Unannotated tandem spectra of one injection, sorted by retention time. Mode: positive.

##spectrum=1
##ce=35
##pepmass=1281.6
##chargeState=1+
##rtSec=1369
m/z	Rel. Int.
1263.4	100.0
1249.3	15.9
1119.7	22.4
1055.8	59.7
1001.0	36.5
621.6	17.8
$$$$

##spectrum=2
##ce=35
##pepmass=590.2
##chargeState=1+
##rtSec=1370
m/z	Rel. Int.
572.5	7.5
571.5	7.8
560.0	100.0
542.0	26.7
524.3	28.1
523.6	7.8
508.7	8.5
506.0	12.4
436.2	7.4
428.2	8.5
324.1	33.6
323.1	18.6
312.2	24.7
311.1	9.7
$$$$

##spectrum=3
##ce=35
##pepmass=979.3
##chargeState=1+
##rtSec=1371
m/z	Rel. Int.
962.4	100.0
960.9	16.2
948.5	57.7
947.0	28.2
846.6	24.1
811.4	39.1
763.1	14.7
654.3	11.3
496.6	11.7
490.0	19.6
461.4	14.6
389.1	7.0
347.2	34.7
$$$$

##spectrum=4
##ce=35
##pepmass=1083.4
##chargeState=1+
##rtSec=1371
m/z	Rel. Int.
1066.6	14.3
1054.5	54.3
1046.5	100.0
942.1	49.8
877.4	7.8
859.0	10.0
$$$$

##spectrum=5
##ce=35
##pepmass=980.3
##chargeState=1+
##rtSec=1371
m/z	Rel. Int.
962.5	38.1
936.5	15.8
892.4	52.5
849.3	15.8
848.2	30.3
842.0	20.1
811.3	50.8
730.6	15.6
626.6	41.3
610.2	24.5
553.4	69.3
524.2	100.0
464.1	18.0
347.1	36.9
$$$$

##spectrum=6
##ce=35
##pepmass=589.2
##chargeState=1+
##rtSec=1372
m/z	Rel. Int.
571.3	19.0
559.1	100.0
541.0	27.5
523.1	26.9
508.1	8.9
505.1	8.0
427.1	9.1
401.3	9.0
365.1	7.2
360.9	5.8
341.1	7.5
323.3	43.6
311.2	58.2
229.2	5.4
$$$$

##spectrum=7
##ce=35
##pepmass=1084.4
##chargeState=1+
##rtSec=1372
m/z	Rel. Int.
1066.2	43.2
1063.0	100.0
1052.3	52.3
1040.5	29.9
1039.6	61.8
1012.5	18.8
1011.9	87.7
996.2	94.6
984.6	93.0
904.4	13.8
682.1	41.0
565.1	22.5
460.4	17.6
$$$$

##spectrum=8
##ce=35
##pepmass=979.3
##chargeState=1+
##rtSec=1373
m/z	Rel. Int.
942.6	69.9
937.5	100.0
936.6	17.5
935.1	56.9
904.4	64.9
829.8	34.8
798.3	11.7
740.1	28.5
684.8	25.8
614.0	37.6
458.4	48.7
408.0	18.1
347.0	60.4
311.4	27.5
$$$$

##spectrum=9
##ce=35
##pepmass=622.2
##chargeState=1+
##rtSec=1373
m/z	Rel. Int.
604.1	3.1
597.4	2.9
530.0	1.2
446.2	2.1
416.4	1.0
374.0	100.0
224.3	1.3
177.1	11.4
$$$$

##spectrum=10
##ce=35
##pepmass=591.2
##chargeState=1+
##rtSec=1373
m/z	Rel. Int.
581.8	41.4
575.5	35.9
559.4	78.2
548.2	39.0
533.9	38.7
453.6	40.9
415.2	56.2
393.1	46.2
375.2	100.0
360.9	35.6
356.1	38.6
289.1	86.5
268.0	29.4
181.0	38.2
$$$$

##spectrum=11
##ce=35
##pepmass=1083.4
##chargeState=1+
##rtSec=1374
m/z	Rel. Int.
1065.5	18.1
1055.7	100.0
1047.2	35.2
1013.1	32.6
1011.8	55.8
968.6	46.6
966.8	20.5
930.9	57.1
898.5	19.1
889.0	22.5
883.4	20.9
800.3	16.9
585.5	19.0
504.0	57.4
$$$$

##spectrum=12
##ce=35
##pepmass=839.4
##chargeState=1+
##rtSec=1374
m/z	Rel. Int.
821.2	73.1
815.7	54.7
807.2	33.6
803.1	24.7
798.7	44.3
772.9	38.7
768.0	100.0
765.4	27.4
740.6	23.1
733.3	20.0
660.6	35.9
652.1	20.7
550.9	23.3
417.1	28.8
$$$$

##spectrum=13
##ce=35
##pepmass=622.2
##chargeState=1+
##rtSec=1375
m/z	Rel. Int.
611.3	3.1
604.0	2.9
541.2	1.2
451.4	1.0
401.9	1.1
374.1	100.0
177.2	10.5
$$$$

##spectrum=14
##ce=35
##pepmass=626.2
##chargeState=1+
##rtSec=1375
m/z	Rel. Int.
609.2	13.3
608.2	100.0
594.1	11.6
591.2	23.3
590.5	38.4
561.1	7.8
502.4	7.8
414.3	31.0
413.3	26.2
396.2	13.1
382.4	7.9
381.5	9.6
236.9	14.8
219.2	46.3
$$$$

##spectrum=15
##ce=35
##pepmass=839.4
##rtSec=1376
m/z	Rel. Int.
826.0	26.1
821.8	35.3
821.1	60.1
807.0	50.1
776.1	100.0
765.9	44.0
745.3	24.8
719.6	21.2
707.0	23.6
677.2	19.5
670.0	26.9
627.9	34.6
613.6	22.3
601.2	25.5
$$$$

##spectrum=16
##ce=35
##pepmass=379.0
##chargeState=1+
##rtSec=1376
m/z	Rel. Int.
311.0	100.0
310.0	42.3
$$$$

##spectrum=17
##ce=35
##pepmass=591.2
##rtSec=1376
m/z	Rel. Int.
574.2	39.3
573.3	79.6
566.3	26.0
559.4	37.1
504.6	22.1
501.5	100.0
430.2	18.8
416.1	28.6
330.3	20.7
299.1	32.3
293.3	17.5
278.0	16.1
271.0	16.2
221.1	19.3
$$$$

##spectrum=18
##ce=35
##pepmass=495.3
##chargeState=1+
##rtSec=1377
m/z	Rel. Int.
477.7	4.0
477.1	18.2
459.2	97.8
452.3	3.8
451.2	7.7
441.3	11.5
440.5	2.2
424.8	3.1
414.3	1.8
373.3	4.9
371.2	100.0
333.1	20.5
316.2	4.0
303.2	10.4
$$$$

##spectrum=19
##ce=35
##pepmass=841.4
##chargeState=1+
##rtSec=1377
m/z	Rel. Int.
809.2	30.3
791.2	8.4
773.2	8.8
684.2	3.2
679.1	100.0
661.3	4.1
652.2	3.3
647.2	56.0
643.2	4.1
629.2	5.0
611.1	4.1
522.2	13.5
490.2	6.9
464.2	9.3
$$$$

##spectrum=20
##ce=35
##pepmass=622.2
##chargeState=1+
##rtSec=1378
m/z	Rel. Int.
605.0	1.8
603.9	4.3
561.7	1.6
559.4	1.0
541.2	1.1
540.5	2.1
536.0	1.1
416.3	1.1
374.1	100.0
177.1	9.9
$$$$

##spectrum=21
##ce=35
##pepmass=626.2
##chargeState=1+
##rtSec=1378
m/z	Rel. Int.
609.5	11.0
608.3	100.0
602.7	7.7
590.7	10.2
484.5	15.4
467.2	8.8
414.4	23.1
413.2	15.2
396.4	21.7
395.2	7.7
382.2	7.2
381.3	11.5
219.6	7.0
218.9	25.9
$$$$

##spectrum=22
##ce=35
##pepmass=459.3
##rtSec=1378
m/z	Rel. Int.
441.2	100.0
423.3	4.1
375.3	1.4
371.2	6.5
357.2	19.6
347.3	7.0
339.3	2.2
331.4	1.5
329.2	10.9
317.3	2.1
311.2	3.4
301.2	16.2
293.2	1.5
283.2	1.7
$$$$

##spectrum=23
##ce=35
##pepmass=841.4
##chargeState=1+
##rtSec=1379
m/z	Rel. Int.
809.2	27.9
791.2	5.6
773.1	4.8
684.1	2.7
679.1	100.0
652.2	4.1
647.3	40.9
646.7	8.2
642.9	2.6
629.2	5.4
522.1	13.0
508.1	3.6
490.2	8.6
464.2	5.5
$$$$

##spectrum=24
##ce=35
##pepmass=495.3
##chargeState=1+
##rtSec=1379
m/z	Rel. Int.
477.3	31.3
459.2	87.3
453.9	2.8
451.2	11.2
441.4	19.4
387.2	3.0
373.2	4.6
371.2	100.0
347.5	3.7
333.1	19.9
321.1	2.8
317.5	2.6
303.2	10.7
289.3	2.8
$$$$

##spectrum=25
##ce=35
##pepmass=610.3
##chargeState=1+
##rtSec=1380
m/z	Rel. Int.
578.3	34.5
577.3	9.8
449.3	100.0
448.1	81.3
437.1	12.7
436.2	13.5
398.2	99.5
397.2	83.6
369.2	10.8
368.2	12.4
366.2	14.2
365.2	9.8
236.2	9.6
195.1	18.6
$$$$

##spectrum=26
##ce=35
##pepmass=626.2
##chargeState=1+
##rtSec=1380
m/z	Rel. Int.
610.1	5.5
609.2	5.3
608.3	100.0
598.2	7.2
590.5	7.5
473.2	5.6
466.8	6.6
415.3	9.1
414.3	30.4
396.4	13.7
382.4	9.4
354.1	5.9
350.3	7.8
219.0	11.1
$$$$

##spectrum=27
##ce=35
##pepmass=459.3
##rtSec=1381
m/z	Rel. Int.
441.3	100.0
423.4	11.6
375.0	3.2
371.1	6.0
357.2	29.3
347.2	9.7
339.3	6.7
329.2	10.3
319.3	3.3
317.4	3.5
311.3	4.4
301.2	20.4
283.3	2.5
261.1	2.7
$$$$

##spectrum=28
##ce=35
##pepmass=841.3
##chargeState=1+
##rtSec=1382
m/z	Rel. Int.
823.2	5.0
809.3	33.2
791.3	3.9
773.1	7.0
684.3	3.7
679.1	100.0
652.3	5.1
647.2	43.6
643.2	5.8
629.4	6.3
522.1	16.5
508.0	6.0
490.2	8.2
464.2	5.1
$$$$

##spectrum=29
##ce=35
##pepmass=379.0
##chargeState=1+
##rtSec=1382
m/z	Rel. Int.
310.9	100.0
310.1	42.0
$$$$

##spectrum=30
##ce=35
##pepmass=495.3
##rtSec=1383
m/z	Rel. Int.
477.1	81.3
475.2	13.5
459.2	44.1
451.1	30.6
441.0	33.3
434.5	11.7
424.9	28.7
421.1	21.8
409.2	14.8
408.4	14.8
371.3	70.6
333.2	100.0
332.6	20.2
303.4	15.4
$$$$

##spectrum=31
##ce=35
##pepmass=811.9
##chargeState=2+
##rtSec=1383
m/z	Rel. Int.
1223.5	6.8
1166.5	17.2
1165.5	13.3
1066.5	6.6
794.2	13.9
789.4	8.0
788.7	18.5
738.0	20.5
737.2	100.0
736.4	22.7
723.6	14.8
680.9	53.3
680.1	22.7
667.0	9.0
$$$$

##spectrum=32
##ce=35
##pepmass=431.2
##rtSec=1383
m/z	Rel. Int.
422.1	7.0
419.9	2.8
413.3	13.7
412.6	2.5
395.1	3.3
377.0	2.7
340.6	2.4
251.1	10.6
242.2	3.8
217.3	29.3
216.2	100.0
176.1	4.6
159.2	5.7
123.4	3.3
$$$$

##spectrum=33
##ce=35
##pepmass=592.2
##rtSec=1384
m/z	Rel. Int.
574.2	1.1
430.2	2.7
416.3	2.9
344.1	100.0
177.1	23.0
$$$$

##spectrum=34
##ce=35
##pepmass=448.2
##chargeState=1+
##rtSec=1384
m/z	Rel. Int.
430.4	22.8
429.6	5.6
425.0	5.2
412.6	6.2
317.2	4.3
268.8	23.5
251.0	100.0
233.1	9.5
213.1	5.3
208.9	7.1
205.3	4.3
191.1	4.5
137.3	7.3
136.5	6.8
$$$$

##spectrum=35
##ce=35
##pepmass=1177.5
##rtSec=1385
m/z	Rel. Int.
1141.5	40.6
1109.2	58.2
1012.6	64.4
1000.3	53.6
851.0	18.4
831.1	100.0
830.4	52.4
669.4	14.8
572.4	27.1
531.3	32.0
475.3	22.9
$$$$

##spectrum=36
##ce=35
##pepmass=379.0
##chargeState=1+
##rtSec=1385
m/z	Rel. Int.
310.9	100.0
310.0	33.0
$$$$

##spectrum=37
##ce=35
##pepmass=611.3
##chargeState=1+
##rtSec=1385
m/z	Rel. Int.
579.2	46.5
450.2	100.0
449.2	75.0
448.2	20.6
438.2	19.8
437.2	9.5
399.3	80.6
398.2	65.1
397.2	35.9
370.2	8.4
367.3	10.8
366.2	10.4
196.1	9.8
195.2	14.1
$$$$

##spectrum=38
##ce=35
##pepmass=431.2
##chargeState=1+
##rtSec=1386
m/z	Rel. Int.
413.1	13.4
395.0	2.9
377.1	3.3
359.0	3.3
341.1	2.2
298.2	5.0
269.0	4.8
251.2	3.1
242.3	2.4
217.2	15.9
216.2	100.0
176.3	2.2
159.1	7.1
123.4	2.5
$$$$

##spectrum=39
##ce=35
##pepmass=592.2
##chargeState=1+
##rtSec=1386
m/z	Rel. Int.
416.1	2.1
344.1	100.0
177.1	20.8
$$$$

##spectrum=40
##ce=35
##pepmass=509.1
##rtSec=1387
m/z	Rel. Int.
347.1	100.0
$$$$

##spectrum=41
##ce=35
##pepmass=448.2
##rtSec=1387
m/z	Rel. Int.
430.7	46.8
429.8	46.5
412.8	9.8
316.1	3.5
269.0	83.0
268.3	24.6
251.0	100.0
233.1	37.0
215.0	3.8
205.1	3.5
191.2	4.0
173.2	9.5
163.1	3.0
137.1	3.0
$$$$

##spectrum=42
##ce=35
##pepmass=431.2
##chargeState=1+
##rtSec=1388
m/z	Rel. Int.
413.0	49.4
395.1	14.8
377.3	7.1
359.2	7.4
341.3	8.5
297.3	2.8
269.1	14.8
268.5	5.3
255.3	2.8
251.2	8.8
233.1	12.9
217.3	13.7
216.2	100.0
159.2	5.0
$$$$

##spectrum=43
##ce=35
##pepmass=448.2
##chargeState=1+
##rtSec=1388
m/z	Rel. Int.
430.6	50.8
429.8	15.3
429.2	5.3
413.1	13.4
316.1	6.6
269.0	73.2
268.2	6.5
267.6	6.1
250.9	100.0
233.0	42.4
205.1	4.8
195.2	3.2
173.3	9.0
163.2	4.7
$$$$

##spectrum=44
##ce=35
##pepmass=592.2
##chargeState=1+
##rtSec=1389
m/z	Rel. Int.
416.2	3.1
344.1	100.0
177.1	19.4
$$$$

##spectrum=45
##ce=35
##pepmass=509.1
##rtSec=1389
m/z	Rel. Int.
347.1	100.0
$$$$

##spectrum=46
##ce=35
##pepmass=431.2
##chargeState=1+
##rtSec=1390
m/z	Rel. Int.
413.0	100.0
395.0	27.2
377.1	13.3
359.1	22.6
346.9	4.6
341.2	5.9
332.0	5.1
309.1	5.3
269.0	30.3
250.9	16.5
233.1	21.1
217.3	8.3
216.3	46.7
159.1	8.5
$$$$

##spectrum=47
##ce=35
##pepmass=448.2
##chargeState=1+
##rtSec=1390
m/z	Rel. Int.
439.1	3.8
436.9	5.0
430.4	66.2
429.2	6.0
413.0	12.5
412.4	4.1
404.2	3.5
269.0	71.5
268.0	13.6
250.9	100.0
233.0	46.4
205.2	3.7
173.3	5.9
163.2	4.4
$$$$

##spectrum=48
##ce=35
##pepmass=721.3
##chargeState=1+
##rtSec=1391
m/z	Rel. Int.
705.7	52.0
703.2	42.4
690.8	16.8
689.4	100.0
641.3	79.6
610.2	21.9
600.3	9.9
558.7	26.6
497.5	11.8
473.3	42.9
452.9	28.7
406.7	11.8
395.9	57.2
357.2	18.8
$$$$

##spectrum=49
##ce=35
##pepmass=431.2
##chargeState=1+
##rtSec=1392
m/z	Rel. Int.
413.0	100.0
395.0	25.4
377.3	16.1
376.6	7.0
359.2	23.5
341.1	15.8
332.2	8.0
329.0	6.0
309.1	5.9
268.8	29.5
251.1	24.9
233.1	30.2
216.1	20.7
173.2	7.4
$$$$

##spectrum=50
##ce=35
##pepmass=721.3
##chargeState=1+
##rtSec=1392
m/z	Rel. Int.
707.3	23.9
676.3	25.5
646.8	20.3
600.4	21.4
599.0	23.5
592.3	27.6
590.0	17.9
559.1	100.0
475.1	41.2
403.4	25.5
370.0	24.0
330.1	87.2
291.1	58.4
269.1	41.7
$$$$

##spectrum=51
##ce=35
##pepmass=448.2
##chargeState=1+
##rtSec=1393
m/z	Rel. Int.
430.4	50.8
429.6	11.7
428.8	4.6
412.5	10.8
286.1	8.4
269.1	38.9
268.4	33.8
250.9	100.0
249.7	8.2
233.2	48.2
215.2	5.6
205.3	4.9
173.2	6.7
163.2	4.6
$$$$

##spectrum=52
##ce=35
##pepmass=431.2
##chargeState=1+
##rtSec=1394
m/z	Rel. Int.
413.2	100.0
412.5	44.1
395.1	52.9
377.1	28.6
359.0	33.8
341.1	40.7
328.9	9.1
317.2	10.9
309.0	10.6
269.0	51.5
268.2	9.6
251.0	36.9
233.1	46.4
216.2	33.6
$$$$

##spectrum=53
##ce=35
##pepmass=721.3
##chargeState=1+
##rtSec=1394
m/z	Rel. Int.
703.3	100.0
701.6	52.3
617.2	18.5
613.8	66.3
603.9	9.4
600.0	10.4
575.3	34.1
574.4	10.7
558.6	21.1
550.4	23.8
545.4	20.5
435.2	37.8
425.2	10.2
291.2	23.4
$$$$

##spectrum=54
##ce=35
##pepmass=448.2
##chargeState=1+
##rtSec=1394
m/z	Rel. Int.
430.5	71.0
429.5	12.5
412.8	22.1
412.2	4.9
286.1	10.7
285.1	8.4
269.0	85.6
268.2	11.5
251.0	100.0
250.3	31.5
233.2	55.3
205.3	5.6
173.2	9.4
163.3	5.9
$$$$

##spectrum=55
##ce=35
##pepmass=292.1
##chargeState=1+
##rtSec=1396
m/z	Rel. Int.
274.1	100.0
256.1	1.1
248.1	4.3
246.1	20.9
245.3	2.4
230.2	2.5
189.2	3.0
160.3	1.1
131.3	2.0
$$$$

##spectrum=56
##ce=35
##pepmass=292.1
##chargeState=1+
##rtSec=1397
m/z	Rel. Int.
274.0	100.0
248.1	3.5
246.1	22.7
245.2	2.1
230.2	2.5
206.2	1.1
189.1	3.2
160.3	1.0
131.3	2.8
130.3	1.2
$$$$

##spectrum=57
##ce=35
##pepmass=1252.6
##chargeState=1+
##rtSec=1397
m/z	Rel. Int.
1068.4	100.0
1042.2	87.3
945.6	46.5
$$$$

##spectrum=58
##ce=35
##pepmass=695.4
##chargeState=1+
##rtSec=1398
m/z	Rel. Int.
677.2	100.0
663.3	24.7
659.5	18.5
650.9	31.0
555.6	29.0
553.6	66.5
429.0	27.4
390.5	30.7
373.1	32.5
321.0	28.7
297.4	19.1
271.2	33.2
225.5	19.6
222.3	23.5
$$$$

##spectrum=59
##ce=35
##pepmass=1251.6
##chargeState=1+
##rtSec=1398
m/z	Rel. Int.
1219.2	100.0
$$$$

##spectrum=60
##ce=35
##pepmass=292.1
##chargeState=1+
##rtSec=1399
m/z	Rel. Int.
274.1	100.0
248.3	4.6
247.6	1.3
246.1	22.7
245.2	2.8
230.1	2.4
189.2	3.8
188.2	1.1
160.2	1.1
131.3	1.9
130.1	1.9
$$$$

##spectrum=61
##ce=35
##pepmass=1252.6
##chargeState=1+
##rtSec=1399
m/z	Rel. Int.
1056.2	100.0
427.2	93.8
$$$$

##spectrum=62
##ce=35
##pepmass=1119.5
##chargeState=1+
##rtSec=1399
m/z	Rel. Int.
943.4	35.9
942.5	35.4
926.2	100.0
702.1	24.8
$$$$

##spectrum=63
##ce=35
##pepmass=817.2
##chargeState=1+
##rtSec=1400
m/z	Rel. Int.
794.9	6.7
787.1	6.8
778.7	20.9
688.4	9.2
641.3	8.3
569.2	7.5
526.5	7.5
520.7	7.6
490.4	9.1
441.3	10.7
347.1	100.0
332.3	15.8
331.2	7.0
309.1	24.7
$$$$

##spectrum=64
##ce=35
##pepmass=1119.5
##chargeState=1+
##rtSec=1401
m/z	Rel. Int.
1075.8	100.0
1070.7	59.6
668.3	37.9
501.2	43.9
$$$$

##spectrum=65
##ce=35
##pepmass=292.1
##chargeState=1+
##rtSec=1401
m/z	Rel. Int.
274.0	100.0
256.1	1.1
248.2	4.8
246.1	23.8
245.1	2.1
230.2	2.6
206.2	1.4
189.2	4.0
131.1	2.5
130.2	1.4
$$$$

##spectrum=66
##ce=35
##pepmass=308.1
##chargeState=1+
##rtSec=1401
m/z	Rel. Int.
290.1	1.9
280.0	100.0
265.9	41.1
245.1	13.3
244.1	92.4
238.1	3.0
223.0	2.7
216.1	2.2
209.2	8.6
208.1	7.9
202.0	31.1
180.2	2.9
179.2	1.6
175.1	9.3
$$$$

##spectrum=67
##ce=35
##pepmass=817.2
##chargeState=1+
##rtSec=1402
m/z	Rel. Int.
794.7	7.5
781.3	15.0
743.4	39.2
702.4	11.2
686.8	14.4
655.1	11.0
590.9	8.9
491.2	7.5
347.1	100.0
332.2	16.1
331.1	8.9
309.3	58.8
291.1	12.3
260.9	9.7
$$$$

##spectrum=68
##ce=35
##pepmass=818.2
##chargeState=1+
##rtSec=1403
m/z	Rel. Int.
801.2	10.5
798.5	5.9
786.4	100.0
778.0	18.4
777.3	14.7
744.0	20.0
736.4	45.2
722.5	8.4
688.8	6.8
687.0	5.8
679.8	31.4
472.2	7.2
455.1	7.8
347.2	21.3
$$$$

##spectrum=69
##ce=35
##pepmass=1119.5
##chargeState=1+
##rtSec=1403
m/z	Rel. Int.
972.1	19.7
838.9	100.0
821.2	5.5
797.1	37.6
781.0	26.0
717.4	14.8
652.7	6.1
492.7	33.2
$$$$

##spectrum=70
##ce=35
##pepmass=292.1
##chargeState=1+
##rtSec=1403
m/z	Rel. Int.
274.1	100.0
248.1	4.6
246.0	25.4
230.1	3.0
206.2	1.1
189.2	2.8
188.2	1.5
160.1	1.1
131.3	1.9
130.3	1.1
$$$$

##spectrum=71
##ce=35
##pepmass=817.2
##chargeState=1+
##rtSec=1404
m/z	Rel. Int.
800.1	4.9
799.1	6.1
795.1	3.3
785.4	4.5
686.8	3.1
655.3	2.9
644.2	4.3
600.3	4.0
508.9	7.3
389.4	3.8
347.2	100.0
332.0	18.6
317.3	4.6
308.9	30.6
$$$$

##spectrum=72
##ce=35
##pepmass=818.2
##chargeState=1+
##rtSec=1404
m/z	Rel. Int.
800.9	25.3
787.0	13.8
786.4	100.0
777.8	55.6
744.3	13.1
736.3	85.4
722.2	12.5
687.8	13.1
687.1	10.3
679.8	63.5
666.0	15.3
509.3	11.2
472.0	10.9
348.2	9.6
$$$$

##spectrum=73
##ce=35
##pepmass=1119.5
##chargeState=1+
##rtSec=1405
m/z	Rel. Int.
1101.6	14.5
1091.4	12.4
1083.7	21.3
943.8	12.4
870.8	12.5
839.2	100.0
836.5	56.3
712.6	14.5
700.1	43.8
583.9	34.4
493.2	20.2
469.2	45.5
$$$$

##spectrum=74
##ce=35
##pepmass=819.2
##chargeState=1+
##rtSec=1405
m/z	Rel. Int.
801.9	8.2
801.2	10.1
787.5	29.9
786.6	100.0
778.1	25.1
744.7	17.4
736.8	30.8
736.1	21.1
688.0	12.0
680.4	30.4
679.7	24.7
666.2	22.9
571.3	7.8
472.1	8.0
$$$$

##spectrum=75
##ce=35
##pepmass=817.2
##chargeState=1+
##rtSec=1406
m/z	Rel. Int.
799.2	8.0
791.3	12.6
686.7	11.5
679.0	5.1
655.2	8.6
619.1	10.5
555.5	3.7
493.5	4.5
389.2	4.2
371.0	4.5
347.1	100.0
332.1	14.5
330.9	3.9
309.1	17.1
$$$$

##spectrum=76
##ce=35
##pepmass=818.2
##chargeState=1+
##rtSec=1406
m/z	Rel. Int.
801.1	16.9
798.9	8.5
786.3	100.0
777.7	28.3
736.3	42.1
722.2	15.8
687.5	10.1
679.8	47.3
665.9	18.8
642.4	9.7
472.2	8.5
348.2	10.9
347.2	8.5
308.1	8.1
$$$$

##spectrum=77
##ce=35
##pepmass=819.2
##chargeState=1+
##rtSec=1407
m/z	Rel. Int.
801.1	29.4
787.0	67.5
786.4	79.1
778.1	65.2
744.4	18.2
737.4	13.7
736.5	100.0
722.6	12.2
680.4	31.9
679.8	28.5
667.3	12.5
666.0	30.2
472.1	11.0
410.5	12.4
$$$$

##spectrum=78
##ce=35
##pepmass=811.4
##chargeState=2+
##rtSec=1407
m/z	Rel. Int.
1222.5	8.0
1221.6	5.5
1165.5	20.5
1164.5	10.0
1066.5	7.8
995.4	6.2
794.0	7.3
788.5	24.6
737.5	42.7
736.7	100.0
728.0	6.8
723.2	14.5
680.4	71.3
666.5	16.8
$$$$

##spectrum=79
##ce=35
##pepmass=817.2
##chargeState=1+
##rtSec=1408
m/z	Rel. Int.
799.3	7.8
785.2	9.0
757.2	9.4
729.3	5.7
702.7	6.2
655.0	9.3
645.4	5.4
613.4	7.3
347.2	100.0
332.0	16.3
331.1	10.4
314.3	6.8
309.1	39.8
261.0	9.2
$$$$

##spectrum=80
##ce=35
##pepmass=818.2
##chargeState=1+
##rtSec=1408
m/z	Rel. Int.
801.4	16.6
800.8	22.5
786.4	72.7
777.7	49.0
755.8	13.3
744.3	29.8
737.0	18.2
736.2	100.0
722.5	10.8
679.8	57.2
571.2	10.4
472.2	10.8
348.2	14.2
309.1	11.5
$$$$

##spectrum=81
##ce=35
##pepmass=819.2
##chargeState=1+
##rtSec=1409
m/z	Rel. Int.
801.6	35.0
796.2	14.9
787.1	100.0
786.3	78.5
779.1	25.5
778.0	97.2
745.1	36.5
744.2	15.1
737.3	22.7
736.6	93.9
688.1	16.5
681.0	26.1
680.0	81.3
472.2	16.9
$$$$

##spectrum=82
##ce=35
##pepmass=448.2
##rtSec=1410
m/z	Rel. Int.
439.8	29.5
438.9	39.1
437.4	40.3
430.2	100.0
412.4	34.2
392.6	62.8
367.1	34.8
268.8	29.9
251.0	35.0
233.0	33.4
229.1	27.1
213.4	74.4
195.1	50.4
193.2	33.5
$$$$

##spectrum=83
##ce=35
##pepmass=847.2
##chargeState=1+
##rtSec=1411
m/z	Rel. Int.
822.2	24.6
814.9	50.5
802.8	35.9
778.7	47.9
773.0	18.5
727.3	21.8
667.0	33.6
643.2	20.4
568.5	29.8
533.1	22.6
491.2	19.1
389.0	31.7
347.3	100.0
304.3	18.4
$$$$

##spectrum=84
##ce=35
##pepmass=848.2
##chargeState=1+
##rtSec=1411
m/z	Rel. Int.
830.1	67.5
822.5	60.1
815.9	100.0
814.8	45.6
804.6	34.8
716.3	43.4
695.9	33.9
679.4	51.8
668.2	49.8
628.4	43.2
569.4	40.9
543.4	45.5
486.7	52.4
340.1	68.5
$$$$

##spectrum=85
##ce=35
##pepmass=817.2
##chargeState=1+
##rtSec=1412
m/z	Rel. Int.
799.4	74.3
798.4	34.8
764.9	32.4
762.7	100.0
735.6	29.5
734.2	39.1
728.7	43.6
686.7	45.8
655.1	62.4
650.2	50.1
493.3	37.8
394.1	26.4
347.2	99.4
309.2	31.7
$$$$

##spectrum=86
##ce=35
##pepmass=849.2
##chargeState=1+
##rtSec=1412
m/z	Rel. Int.
819.3	32.8
816.7	100.0
773.2	37.0
768.0	37.4
748.5	42.0
743.2	26.8
735.4	47.9
686.7	66.5
675.2	29.7
617.4	31.7
598.1	89.2
505.1	43.6
426.5	54.9
347.7	70.8
$$$$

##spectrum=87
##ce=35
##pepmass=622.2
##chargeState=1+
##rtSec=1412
m/z	Rel. Int.
604.0	1.6
425.2	3.0
374.1	100.0
321.2	1.0
303.2	1.3
285.1	1.6
231.0	2.8
224.1	1.7
177.2	24.4
$$$$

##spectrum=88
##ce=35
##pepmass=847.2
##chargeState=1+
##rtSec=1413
m/z	Rel. Int.
837.9	50.7
829.5	85.5
828.5	31.5
811.4	54.3
774.9	32.9
772.2	41.1
748.2	42.8
651.2	51.8
508.8	39.7
393.8	35.5
389.0	59.0
347.0	100.0
340.2	30.3
339.2	45.1
$$$$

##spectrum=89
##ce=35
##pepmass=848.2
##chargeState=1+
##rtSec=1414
m/z	Rel. Int.
829.7	32.1
800.7	13.7
794.3	23.2
736.3	14.2
685.9	14.8
685.1	11.7
680.4	12.7
390.1	14.1
389.1	37.6
347.2	100.0
340.1	32.3
339.1	25.2
332.9	10.9
317.2	12.7
$$$$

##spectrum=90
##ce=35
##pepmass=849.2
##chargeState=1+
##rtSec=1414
m/z	Rel. Int.
831.1	100.0
818.2	37.2
817.2	25.0
811.3	26.5
733.8	48.0
732.3	74.2
722.4	29.1
720.6	26.4
621.1	48.0
579.1	26.6
514.1	29.0
490.1	49.9
349.1	49.4
347.2	45.6
$$$$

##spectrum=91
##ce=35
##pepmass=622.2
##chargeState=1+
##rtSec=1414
m/z	Rel. Int.
603.8	2.4
536.0	1.1
443.3	1.8
424.8	1.2
407.2	1.8
374.0	100.0
357.1	1.8
343.2	1.4
303.2	2.0
285.0	3.6
243.1	1.2
231.2	1.9
224.0	1.6
177.1	24.6
$$$$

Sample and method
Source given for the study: Spinacia oleracea
Instrument: LTQ-FT (Thermo Fisher Scientific)
This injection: cultivar: Wasesaradaakari; tissue: leaf; organism: Spinacia oleracea
Project: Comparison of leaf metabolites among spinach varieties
